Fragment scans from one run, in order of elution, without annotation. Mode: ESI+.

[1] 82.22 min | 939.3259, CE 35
{"msms": [[631.3150, 267], [632.4466, 154], [680.1486, 294], [681.4981, 205], [773.8110, 127], [791.1331, 187], [791.8437, 199], [800.1559, 999], [801.1754, 945], [817.9501, 131]]}

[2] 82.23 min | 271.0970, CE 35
{"msms": [[202.9803, 999]]}

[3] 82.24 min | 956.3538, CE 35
{"msms": [[386.8001, 347], [556.4394, 406], [589.4896, 405], [722.4289, 348], [809.3829, 319], [824.4593, 512], [893.6317, 318], [911.6683, 840], [921.3135, 348], [937.9048, 999]]}

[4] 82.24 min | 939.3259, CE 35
{"msms": [[598.4186, 632], [629.6218, 321], [633.6882, 999], [636.6840, 321], [664.5773, 321], [780.5395, 492], [804.7098, 746], [813.5684, 346], [897.8813, 394], [922.6752, 395]]}

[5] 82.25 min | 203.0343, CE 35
{"msms": [[130.9955, 132], [146.9880, 276], [159.0524, 228], [175.0187, 999], [185.0325, 54]]}

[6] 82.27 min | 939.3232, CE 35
{"msms": [[631.8066, 75], [662.0499, 52], [680.1365, 125], [681.2994, 132], [791.7247, 104], [800.2505, 999], [801.3372, 507], [818.3937, 149], [920.4209, 196], [921.4753, 126]]}

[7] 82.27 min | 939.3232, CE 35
{"msms": [[681.2062, 204], [682.2669, 175], [792.5129, 280], [801.3306, 999], [802.4897, 920], [819.3137, 438], [820.2946, 124], [893.4924, 154], [903.6635, 95], [907.4702, 100]]}

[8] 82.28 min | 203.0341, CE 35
{"msms": [[130.9900, 133], [146.9815, 269], [159.0241, 225], [174.9349, 999], [185.0124, 55]]}

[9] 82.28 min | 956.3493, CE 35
{"msms": [[357.1580, 241], [568.1940, 207], [606.3626, 190], [743.0522, 224], [806.3681, 372], [810.7208, 207], [882.0599, 339], [893.6154, 241], [937.6605, 999], [939.9143, 241]]}

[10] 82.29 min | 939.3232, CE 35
{"msms": [[567.6112, 440], [632.5509, 596], [775.4366, 516], [793.5538, 878], [817.3197, 517], [820.5246, 999], [897.0547, 468], [909.4259, 492], [910.6083, 460], [922.5787, 820]]}

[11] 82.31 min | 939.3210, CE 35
{"msms": [[680.1049, 415], [774.2039, 113], [791.7115, 84], [800.2059, 999], [801.3452, 590], [818.2982, 195], [819.2235, 223], [864.7410, 58], [920.5598, 132], [921.3774, 176]]}

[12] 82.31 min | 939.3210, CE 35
{"msms": [[631.5228, 150], [645.2581, 96], [682.4816, 89], [694.3522, 108], [775.1653, 269], [792.8184, 94], [801.1113, 999], [802.1767, 534], [820.1655, 503], [921.6046, 224]]}

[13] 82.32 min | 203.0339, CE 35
{"msms": [[131.0129, 139], [146.9329, 285], [159.0098, 235], [174.9893, 999], [185.0251, 55]]}

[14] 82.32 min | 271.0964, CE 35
{"msms": [[202.9795, 779], [203.9666, 999], [254.2182, 20]]}

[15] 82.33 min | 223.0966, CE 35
{"msms": [[133.0202, 30], [135.1211, 33], [161.0340, 26], [163.1176, 57], [165.0324, 280], [182.0673, 136], [191.0458, 117], [193.0303, 693], [195.0325, 999], [208.0941, 208]]}

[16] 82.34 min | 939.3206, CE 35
{"msms": [[631.4843, 171], [632.4674, 150], [681.0464, 228], [731.2307, 135], [801.1747, 999], [802.0854, 443], [819.1276, 243], [921.0828, 165], [922.0999, 125], [922.7144, 114]]}

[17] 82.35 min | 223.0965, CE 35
{"msms": [[133.0602, 30], [135.0398, 31], [161.0932, 25], [163.1073, 53], [165.0345, 260], [182.0346, 140], [191.0389, 115], [193.0737, 703], [195.0104, 999], [208.0561, 197]]}

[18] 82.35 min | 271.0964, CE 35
{"msms": [[202.9890, 999], [203.9868, 675], [230.9736, 24]]}

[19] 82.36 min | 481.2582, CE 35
{"msms": [[297.1478, 258], [323.1954, 209], [393.3483, 150], [425.3973, 189], [440.3640, 149], [449.3624, 420], [451.3289, 999], [453.4489, 170], [462.6575, 208], [463.3627, 690]]}

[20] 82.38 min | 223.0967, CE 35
{"msms": [[133.0381, 28], [135.1357, 35], [161.0858, 28], [163.1235, 55], [165.1199, 275], [182.0539, 137], [191.0528, 123], [193.0407, 676], [194.9996, 999], [208.0974, 206]]}

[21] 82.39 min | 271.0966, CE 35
{"msms": [[202.9961, 999], [204.0253, 579], [230.9923, 29]]}

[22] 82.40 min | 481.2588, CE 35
{"msms": [[218.1219, 327], [297.2294, 359], [325.2580, 548], [395.4666, 377], [423.3922, 471], [425.4153, 387], [449.3745, 501], [451.4980, 869], [453.3710, 370], [463.3803, 999]]}

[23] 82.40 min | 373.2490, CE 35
{"msms": [[203.0432, 268], [290.3087, 84], [313.2549, 262], [323.2513, 85], [324.2585, 248], [330.3712, 71], [338.3042, 106], [341.3718, 639], [355.4349, 150], [356.3282, 999]]}

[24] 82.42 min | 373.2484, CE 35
{"msms": [[203.0291, 311], [290.2363, 89], [313.2372, 292], [314.3306, 85], [323.3400, 90], [324.2899, 229], [330.2778, 88], [338.3025, 102], [341.3385, 619], [356.3212, 999]]}

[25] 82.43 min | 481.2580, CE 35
{"msms": [[297.2272, 798], [325.2557, 442], [395.4021, 293], [421.3139, 278], [423.4165, 464], [425.4529, 394], [440.3412, 278], [451.3413, 999], [453.3335, 336], [463.3393, 544]]}

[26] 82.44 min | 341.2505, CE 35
{"msms": [[121.0647, 37], [135.0768, 43], [149.0448, 26], [213.1014, 60], [247.2765, 60], [299.1766, 24], [300.0594, 77], [305.2787, 26], [323.3129, 999], [324.2763, 29]]}

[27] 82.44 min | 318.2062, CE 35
{"msms": [[128.0206, 999], [129.0807, 59], [143.0434, 45], [161.0737, 101], [170.1107, 320], [171.0780, 50], [180.0515, 50], [182.0603, 597], [258.2506, 125], [300.2035, 387]]}

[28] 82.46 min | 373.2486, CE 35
{"msms": [[203.0992, 301], [290.2612, 73], [313.2984, 260], [323.2643, 88], [324.3417, 236], [330.3294, 85], [338.2827, 101], [341.3099, 608], [345.3683, 74], [356.3068, 999]]}

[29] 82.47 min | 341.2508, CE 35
{"msms": [[121.0191, 34], [135.0587, 41], [213.1620, 55], [231.2018, 27], [247.2808, 47], [299.0246, 25], [299.9932, 57], [305.2497, 40], [323.2895, 999], [324.2930, 64]]}

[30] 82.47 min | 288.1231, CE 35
{"msms": [[203.0962, 90], [204.1093, 170], [206.9705, 37], [240.2019, 124], [245.1390, 37], [255.2450, 44], [256.2548, 46], [260.0782, 31], [270.2294, 88], [278.8398, 999]]}

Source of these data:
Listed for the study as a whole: Petroselinum crispum, blank sample
Instrument: LTQ-FT (Thermo Fisher Scientific)
Sample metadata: tissue: root; treatment: cultivation shelf grown; organism: Petroselinum crispum; cultivar: Paramount
Title: LC-MS analysis of parsley
Repository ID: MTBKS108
